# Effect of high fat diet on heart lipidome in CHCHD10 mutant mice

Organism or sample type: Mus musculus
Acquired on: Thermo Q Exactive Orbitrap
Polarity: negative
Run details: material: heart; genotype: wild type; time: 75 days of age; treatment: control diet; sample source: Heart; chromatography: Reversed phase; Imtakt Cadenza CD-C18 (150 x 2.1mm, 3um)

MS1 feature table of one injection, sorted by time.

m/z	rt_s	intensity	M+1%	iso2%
850.5976	1092	1.8e5	-	-
892.6065	1092	1.6e5	-	-
265.1475	1092	4.5e4	-	-
901.5807	1093	2.8e5	61	-
1573.1238	1093	1.5e5	-	-
1498.0649	1094	5.5e5	92	-
1506.0893	1094	3.3e5	128	-
749.6017	1094	2.2e5	-	-
675.4968	1094	2.2e5	-	-
1527.1112	1094	1.5e5	-	-
842.5935	1096	6.1e5	67	16
928.5926	1096	5.4e5	55	-
1237.7803	1096	3.6e5	75	-
934.5357	1096	3.0e5	-	-
591.5221	1096	2.2e5	-	-
702.5143	1096	1.7e5	-	-
303.2322	1096	7.8e4	-	-
1221.7853	1097	5.4e5	71	-
1533.1087	1097	3.2e5	-	-
201.3974	1097	3.1e5	-	-
803.9876	1097	2.6e5	57	-
201.2720	1097	1.7e5	-	-
765.5635	1097	1.6e5	-	-
1335.1145	1098	4.2e5	72	-
888.5363	1098	3.1e5	52	-
1277.0529	1098	2.2e5	98	-
1534.1188	1099	6.1e5	-	-
1305.0834	1099	2.5e5	-	-
864.6121	1100	5.1e5	59	-
1532.1064	1100	4.3e5	-	-
564.5035	1100	1.7e5	-	-
553.4953	1101	6.1e5	40	-
701.5133	1101	5.6e5	-	-
1585.1940	1101	5.5e5	91	58
1385.1297	1101	3.9e5	65	-
575.4911	1101	3.2e5	-	-
777.5545	1101	2.5e5	-	-
1253.8112	1101	2.2e5	-	-
207.2571	1101	2.0e5	-	-
528.5274	1101	9.9e4	-	-
906.5608	1102	2.1e5	-	-
214.1525	1102	5.6e4	-	-
213.9014	1104	3.8e5	-	-
770.5704	1104	3.4e5	-	-
213.7761	1104	1.2e5	-	-
938.5540	1105	3.2e5	-	-
907.6270	1105	2.4e5	-	-
892.6083	1106	5.0e5	61	-
897.5981	1106	3.9e5	-	-
870.5776	1106	3.2e5	-	-
948.5951	1106	3.1e5	-	-
977.6246	1107	3.6e5	73	-
814.5967	1107	2.5e5	-	-
205.4102	1107	1.7e5	-	-
1524.0997	1108	2.6e5	-	-
754.5399	1108	2.2e5	-	-
789.9778	1109	3.6e5	-	-
827.6292	1109	3.2e5	-	-
850.5614	1110	4.5e5	-	-
1540.0712	1110	4.3e5	-	-
1558.0850	1110	2.9e5	-	-
741.5873	1110	1.4e5	-	-
1466.9704	1110	1.3e5	-	-
874.5022	1112	4.9e5	62	-
792.1238	1112	4.8e5	126	-
920.4970	1112	4.6e5	-	-
1542.0831	1112	4.5e5	102	-
1554.0814	1112	3.5e5	-	-
327.2325	1112	2.6e5	-	-
231.9312	1112	2.1e5	-	-
814.5594	1113	5.0e5	-	-
888.5145	1113	3.8e5	-	-
1580.0878	1113	3.2e5	127	-
890.4660	1113	3.0e5	-	-
977.4717	1113	2.5e5	-	-
1538.0600	1113	1.1e5	-	-
283.2638	1113	9.5e4	-	-
1516.0732	1114	4.9e5	130	46
786.5459	1114	2.6e5	-	-
219.0141	1114	2.3e5	-	-
938.4719	1114	2.3e5	-	-
936.5971	1115	3.3e5	-	-
921.5008	1115	2.7e5	-	-
1567.0937	1116	2.8e5	113	-
875.5139	1117	1.8e5	-	-
1266.9833	1117	1.7e5	-	-
829.9639	1118	3.6e5	-	-
1574.1369	1118	3.3e5	65	-
831.4898	1118	3.2e5	-	-
865.5776	1118	3.1e5	-	-
1510.1221	1118	3.0e5	-	-
215.0095	1118	2.7e5	-	-
859.6177	1118	2.5e5	-	-
202.5512	1118	1.9e5	-	-
710.5535	1118	1.6e5	-	-
840.5663	1118	1.5e5	-	-
202.6812	1118	5.7e4	-	-
207.9012	1120	2.8e5	-	-
207.6504	1121	5.8e5	-	-
831.6612	1121	5.1e5	-	-
1590.1680	1121	5.0e5	84	73
1553.1338	1121	2.0e5	-	-
207.7759	1121	1.1e5	-	-
960.5524	1122	2.7e5	45	-
882.5634	1122	2.0e5	-	-
249.9775	1122	1.4e5	-	-
907.5905	1122	1.2e5	-	-
1454.8741	1123	2.8e5	-	-
1587.2015	1123	1.2e5	-	-
812.5804	1123	1.1e5	-	-
914.5553	1124	3.1e5	65	-
815.5658	1124	2.3e5	-	-
795.5758	1124	2.0e5	-	-
1565.1426	1124	1.5e5	-	-
762.5092	1124	1.1e5	-	-
800.5596	1125	5.7e5	-	-
762.5452	1125	5.3e5	-	-
1277.8110	1125	3.4e5	83	-
701.5328	1125	2.7e5	-	-
1559.1208	1125	2.1e5	136	-
920.6000	1125	1.8e5	-	-
887.5603	1125	1.7e5	-	-
1509.1070	1125	1.5e5	-	-
960.5948	1125	1.1e5	-	-
714.5056	1125	9.6e4	-	-
1498.0633	1127	3.0e5	108	57
922.5814	1127	2.9e5	64	36
966.5676	1127	1.3e5	-	-
853.6468	1127	1.1e5	-	-
862.5615	1127	1.1e5	-	-
764.5519	1127	6.3e4	-	-
1261.8155	1128	5.4e5	79	36
786.5459	1128	3.7e5	55	-
1502.1176	1128	3.1e5	85	-
840.5746	1128	2.7e5	53	-
754.5418	1128	2.4e5	41	-
811.5256	1128	2.0e5	-	-
727.5491	1128	1.9e5	-	-
1525.0866	1128	1.9e5	-	-
836.5805	1128	1.1e5	-	-
946.5763	1128	8.1e4	-	-
566.5131	1128	8.0e4	-	-
592.5282	1129	4.7e5	34	-
869.6092	1129	4.1e5	-	-
842.5303	1129	3.0e5	58	-
784.5126	1129	2.8e5	48	-
954.6058	1129	2.7e5	58	-
789.6095	1129	2.0e5	-	-
1466.0595	1129	1.3e5	121	-
1508.0743	1129	1.3e5	-	-
634.8818	1129	1.1e5	-	-
294.1787	1129	8.6e4	-	-
236.1051	1129	8.5e4	-	-
780.5501	1130	3.4e5	40	-
1184.7242	1130	1.9e5	-	-
1492.0703	1130	1.6e5	94	-
473.2817	1130	1.2e5	-	-
379.2684	1130	9.3e4	-	-
1543.0920	1131	4.5e5	58	-
1527.1185	1131	3.4e5	74	-
231.9314	1131	2.0e5	-	-
897.4992	1132	3.0e5	-	-
953.4741	1132	2.1e5	-	-
865.5224	1132	1.4e5	-	-
766.4046	1133	3.8e5	-	-
866.4668	1133	2.3e5	-	-
1183.7205	1135	3.3e5	-	-
796.5779	1135	1.9e5	-	-
303.2327	1135	1.8e5	-	-
216.2114	1135	1.6e5	-	-
215.4636	1135	8.6e4	-	-
896.4976	1136	5.0e5	-	-
1511.0863	1136	4.1e5	-	-
778.6147	1136	3.3e5	-	-
1526.1143	1136	3.3e5	-	-
216.2168	1136	2.2e5	-	-
215.4680	1136	9.4e4	-	-
765.9949	1137	5.0e5	-	-
850.5019	1137	4.7e5	72	-
768.1100	1137	2.8e5	136	-
1586.1436	1137	2.2e5	-	-
220.1548	1137	1.4e5	-	-
220.4056	1137	4.7e4	-	-
897.5953	1138	5.5e5	40	-
915.5976	1138	3.2e5	73	-
953.6215	1138	3.2e5	-	-
766.9800	1138	2.1e5	-	-
777.6098	1139	6.0e5	-	-
870.5764	1139	5.1e5	68	53
835.6087	1139	3.2e5	-	-
864.5149	1139	2.5e5	-	-
822.5924	1139	2.3e5	-	-
842.6179	1139	1.9e5	-	-
846.5766	1140	4.9e5	-	-
1540.1336	1140	3.9e5	75	-
903.5157	1140	1.3e5	-	-
849.5823	1141	1.2e5	-	-
834.6008	1143	5.8e5	-	-
858.5275	1143	4.7e5	-	-
796.5857	1143	4.5e5	-	-
